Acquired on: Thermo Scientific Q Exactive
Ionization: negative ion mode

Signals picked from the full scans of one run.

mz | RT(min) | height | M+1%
157.123 | 10.69 | 3.7e5 | -
96.979 | 10.69 | 1.1e5 | -
148.952 | 10.69 | 5.0e4 | -
195.035 | 10.69 | 4.5e4 | -
126.905 | 10.70 | 3.4e5 | -
78.936 | 10.70 | 1.3e5 | -
194.860 | 10.70 | 5.1e4 | -
158.925 | 10.71 | 1.7e5 | -
294.927 | 10.71 | 8.2e4 | -
114.936 | 10.72 | 2.3e5 | -
468.955 | 10.72 | 1.5e5 | -
213.186 | 10.72 | 4.6e4 | -
402.011 | 10.72 | 4.5e4 | -
122.025 | 10.73 | 6.7e4 | -
195.033 | 10.73 | 4.9e4 | -
106.024 | 10.73 | 4.7e4 | -
140.964 | 10.75 | 6.3e4 | -
178.940 | 10.75 | 4.2e4 | -
512.822 | 10.77 | 2.2e5 | -
97.974 | 10.77 | 1.1e5 | -
119.022 | 10.77 | 4.7e4 | -
488.877 | 10.78 | 4.4e5 | -
586.854 | 10.78 | 1.7e5 | -
608.836 | 10.78 | 1.1e5 | -
644.907 | 10.78 | 6.8e4 | -
684.831 | 10.78 | 5.8e4 | -
148.952 | 10.78 | 4.6e4 | -
138.980 | 10.78 | 4.5e4 | -
118.993 | 10.79 | 2.2e5 | -
157.994 | 10.79 | 4.1e4 | -
96.938 | 10.80 | 3.6e5 | -
610.800 | 10.80 | 1.7e5 | -
195.034 | 10.81 | 4.9e4 | -
119.076 | 10.83 | 2.1e5 | -
80.963 | 10.83 | 1.3e5 | -
78.981 | 10.83 | 1.0e5 | -
197.895 | 10.86 | 1.8e5 | -
194.900 | 10.86 | 8.4e4 | -
165.021 | 10.86 | 6.8e4 | -
294.872 | 10.86 | 5.9e4 | -
198.893 | 10.86 | 4.5e4 | -
334.880 | 10.86 | 2.3e5 | -
432.856 | 10.86 | 1.0e5 | -
122.025 | 10.86 | 7.5e4 | -
194.937 | 10.87 | 1.9e5 | -
98.956 | 10.87 | 4.6e4 | -
194.859 | 10.88 | 4.7e4 | -
376.927 | 10.88 | 4.4e4 | -
546.930 | 10.89 | 4.5e4 | -
510.859 | 10.90 | 2.0e5 | -
178.884 | 10.90 | 7.5e4 | -
182.989 | 10.90 | 4.8e4 | -
122.025 | 10.92 | 7.6e4 | -
118.993 | 10.93 | 2.4e5 | -
121.039 | 10.93 | 2.3e5 | -
156.998 | 10.93 | 1.2e5 | -
78.936 | 10.93 | 1.2e5 | -
126.905 | 10.95 | 3.1e5 | -
352.890 | 10.98 | 1.2e5 | -
106.024 | 10.99 | 4.6e4 | -
78.936 | 11.00 | 8.0e4 | -
278.949 | 11.00 | 7.4e4 | -
117.004 | 11.00 | 6.3e4 | -
387.117 | 11.01 | 4.5e4 | -
630.818 | 11.01 | 4.4e4 | -
78.936 | 11.02 | 8.2e4 | -
412.882 | 11.03 | 3.2e5 | -
126.905 | 11.03 | 3.2e5 | -
118.993 | 11.03 | 2.1e5 | -
141.071 | 11.03 | 6.4e4 | -
119.077 | 11.04 | 2.4e5 | -
442.017 | 11.06 | 5.8e4 | -
96.938 | 11.07 | 3.5e5 | -
119.076 | 11.07 | 2.2e5 | -
101.061 | 11.07 | 2.1e5 | -
78.981 | 11.07 | 7.5e4 | -
148.952 | 11.07 | 4.6e4 | -
96.939 | 11.08 | 2.3e5 | -
132.086 | 11.08 | 1.0e5 | -
236.903 | 11.11 | 8.8e4 | -
122.025 | 11.11 | 7.1e4 | -
143.108 | 11.13 | 2.0e5 | -
148.952 | 11.14 | 4.6e4 | -
166.016 | 11.15 | 6.5e4 | -
135.045 | 11.16 | 1.0e5 | -
118.994 | 11.18 | 2.3e5 | -
140.964 | 11.18 | 6.6e4 | -
97.000 | 11.20 | 4.0e5 | -
402.995 | 11.20 | 6.5e4 | -
122.025 | 11.22 | 7.2e4 | -
482.961 | 11.23 | 2.9e5 | 10
119.076 | 11.24 | 2.2e5 | -
573.966 | 11.28 | 6.6e4 | -
378.013 | 11.29 | 1.2e5 | -
240.977 | 11.29 | 7.6e4 | -
173.104 | 11.32 | 1.1e5 | -
243.083 | 11.33 | 1.8e5 | 18
148.952 | 11.34 | 4.1e4 | -
96.939 | 11.35 | 4.0e5 | -
157.123 | 11.35 | 3.6e5 | 12
